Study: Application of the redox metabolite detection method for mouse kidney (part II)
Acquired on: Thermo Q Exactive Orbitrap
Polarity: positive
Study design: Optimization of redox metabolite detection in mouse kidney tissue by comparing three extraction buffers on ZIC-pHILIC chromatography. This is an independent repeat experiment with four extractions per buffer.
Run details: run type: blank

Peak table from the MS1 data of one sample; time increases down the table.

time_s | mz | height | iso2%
901 | 201.149 | 5.0e4 | -
901 | 422.338 | 5.0e4 | -
901 | 87.044 | 4.8e4 | -
901 | 178.986 | 4.6e4 | -
901 | 417.300 | 4.5e4 | -
901 | 124.112 | 4.4e4 | -
901 | 516.862 | 4.2e4 | -
902 | 199.997 | 5.1e4 | -
904 | 229.086 | 6.2e4 | -
904 | 162.076 | 4.7e4 | -
904 | 187.097 | 4.1e4 | -
904 | 400.254 | 3.7e4 | -
904 | 196.170 | 3.6e4 | -
904 | 449.337 | 3.1e4 | -
905 | 391.961 | 2.1e5 | -
905 | 760.220 | 7.2e4 | -
905 | 380.337 | 4.2e4 | -
905 | 180.065 | 3.7e4 | -
905 | 165.055 | 3.2e4 | -
907 | 513.946 | 1.2e5 | -
907 | 205.143 | 5.6e4 | -
907 | 198.149 | 5.0e4 | -
907 | 292.284 | 4.5e4 | -
907 | 189.095 | 3.9e4 | -
907 | 251.164 | 3.8e4 | -
907 | 309.227 | 3.7e4 | -
907 | 305.268 | 3.5e4 | -
908 | 123.080 | 6.0e4 | -
908 | 390.964 | 5.5e4 | -
908 | 244.154 | 4.6e4 | -
908 | 280.983 | 4.0e4 | -
908 | 117.066 | 3.8e4 | -
908 | 200.172 | 3.7e4 | -
908 | 237.185 | 3.7e4 | -
908 | 190.144 | 3.7e4 | -
910 | 273.253 | 8.9e4 | -
910 | 295.973 | 6.9e4 | -
910 | 151.075 | 5.1e4 | -
910 | 227.164 | 4.7e4 | -
910 | 152.107 | 4.1e4 | -
910 | 250.165 | 3.7e4 | -
910 | 272.258 | 3.7e4 | -
910 | 111.055 | 3.0e4 | -
911 | 115.112 | 8.0e4 | -
911 | 300.201 | 4.7e4 | -
911 | 173.128 | 4.3e4 | -
913 | 212.164 | 9.3e4 | -
913 | 456.945 | 4.5e4 | -
913 | 199.133 | 4.5e4 | -
914 | 404.236 | 4.3e4 | -
914 | 240.142 | 4.1e4 | -
916 | 340.268 | 6.4e4 | -
916 | 437.346 | 5.0e4 | -
916 | 236.149 | 4.4e4 | -
916 | 217.191 | 4.1e4 | -
917 | 186.112 | 4.5e4 | -
917 | 251.047 | 4.1e4 | -
917 | 262.237 | 3.4e4 | -
917 | 570.458 | 3.3e4 | -
919 | 512.949 | 5.2e4 | -
919 | 327.253 | 4.7e4 | -
919 | 133.086 | 4.6e4 | -
919 | 309.227 | 4.0e4 | -
919 | 495.934 | 3.7e4 | -
919 | 124.076 | 3.3e4 | -
920 | 188.092 | 3.5e5 | -
920 | 252.159 | 9.0e4 | -
920 | 171.101 | 7.6e4 | -
920 | 194.154 | 6.0e4 | -
920 | 514.945 | 3.8e4 | -
920 | 115.087 | 3.6e4 | -
920 | 125.107 | 3.4e4 | -
922 | 518.901 | 1.1e5 | -
922 | 152.016 | 4.5e4 | -
922 | 154.123 | 4.2e4 | -
922 | 289.273 | 3.9e4 | -
922 | 140.107 | 3.8e4 | -
922 | 139.039 | 3.6e4 | -
922 | 144.065 | 3.5e4 | -
922 | 183.174 | 3.4e4 | -
923 | 313.983 | 1.3e5 | -
923 | 318.939 | 8.7e4 | -
923 | 288.253 | 4.5e4 | -
923 | 120.066 | 4.1e4 | -
923 | 227.102 | 3.8e4 | -
925 | 264.253 | 5.3e4 | -
925 | 596.877 | 4.6e4 | -
926 | 500.890 | 4.6e4 | -
926 | 151.075 | 3.9e4 | -
926 | 233.211 | 3.2e4 | -
928 | 111.055 | 3.1e4 | -
931 | 250.165 | 3.8e4 | -
931 | 206.139 | 3.4e4 | -
932 | 190.144 | 3.3e4 | -
934 | 395.920 | 4.1e4 | -
934 | 201.123 | 3.4e4 | -
934 | 238.165 | 3.4e4 | -
935 | 286.201 | 4.0e4 | -
935 | 244.154 | 3.8e4 | -
935 | 136.112 | 3.1e4 | -
